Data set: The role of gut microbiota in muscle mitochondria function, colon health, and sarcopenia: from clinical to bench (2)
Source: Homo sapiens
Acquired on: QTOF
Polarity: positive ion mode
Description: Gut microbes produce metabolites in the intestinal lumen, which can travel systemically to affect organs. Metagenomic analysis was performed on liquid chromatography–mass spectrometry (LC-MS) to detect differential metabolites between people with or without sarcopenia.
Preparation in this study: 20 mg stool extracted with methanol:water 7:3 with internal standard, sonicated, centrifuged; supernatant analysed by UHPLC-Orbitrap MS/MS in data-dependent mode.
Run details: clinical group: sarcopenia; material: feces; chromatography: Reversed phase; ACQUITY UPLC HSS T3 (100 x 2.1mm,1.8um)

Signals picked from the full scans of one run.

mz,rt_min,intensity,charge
495.344,10.30,7.2e3,1
441.297,10.34,2.4e3,1
441.261,10.38,2.4e3,-
539.265,10.44,1.2e4,1
537.249,10.47,3.8e3,1
550.257,10.48,1.7e3,-
383.363,10.57,1.0e4,1
405.345,10.57,3.2e3,1
658.509,10.59,2.2e3,-
165.091,10.61,1.8e3,-
427.357,10.62,1.4e4,1
445.368,10.62,5.5e4,1
614.483,10.63,2.8e3,-
570.457,10.66,4.2e3,1
526.431,10.70,5.5e3,1
443.336,10.71,3.0e3,-
482.405,10.72,5.6e3,-
487.360,10.72,2.0e3,1
438.379,10.76,4.9e3,1
538.386,10.76,4.7e3,1
394.353,10.78,2.6e3,1
256.264,10.83,1.9e3,1
600.416,10.88,4.1e3,1
679.417,11.03,2.1e3,1
282.279,11.04,8.0e3,1
567.297,11.07,4.4e4,1
565.280,11.12,2.4e3,1
540.447,11.16,2.4e3,1
496.420,11.19,2.2e3,-
452.394,11.20,2.1e3,1
536.278,11.23,6.4e3,1
457.367,11.30,1.5e4,1
439.357,11.30,1.7e3,1
447.347,11.35,3.7e3,1
469.328,11.36,1.8e3,1
593.275,11.46,3.8e3,1
427.357,11.54,2.0e4,1
485.360,11.54,9.0e3,1
445.367,11.54,5.5e3,1
338.342,11.57,9.8e3,1
535.270,12.01,1.8e3,1
227.126,12.07,4.2e3,1
107.967,12.07,2.0e3,-
104.107,12.09,6.6e3,-
268.999,12.10,2.6e4,1
104.993,12.10,1.4e4,-
186.995,12.10,7.7e3,-
433.004,12.10,5.8e3,-
351.001,12.10,5.2e3,-
515.007,12.10,3.9e3,-
284.972,12.10,5.9e3,-
366.975,12.10,2.0e3,-
344.984,12.12,3.0e3,-
262.981,12.13,5.1e3,-
247.004,12.13,1.8e3,-
180.978,12.14,6.3e3,-
124.024,12.14,3.5e3,1
322.990,12.14,2.9e3,-
420.970,12.14,2.9e3,-
240.987,12.15,4.7e3,1
398.976,12.15,1.9e3,-
338.968,12.15,1.1e4,1
256.965,12.16,6.9e4,1
98.976,12.16,4.5e4,1
414.954,12.16,2.0e4,1
140.002,12.16,1.1e4,1
572.942,12.16,7.1e3,1
496.956,12.16,4.4e3,1
157.018,12.17,3.3e3,-
297.991,12.17,2.4e3,-
274.937,12.18,3.3e3,-
157.974,12.19,3.9e3,-
185.115,12.34,3.3e3,-
256.964,12.49,1.9e3,-
180.978,12.49,1.7e3,-
177.948,12.80,2.0e3,-
103.956,13.03,5.7e3,-
105.954,13.14,2.3e3,-
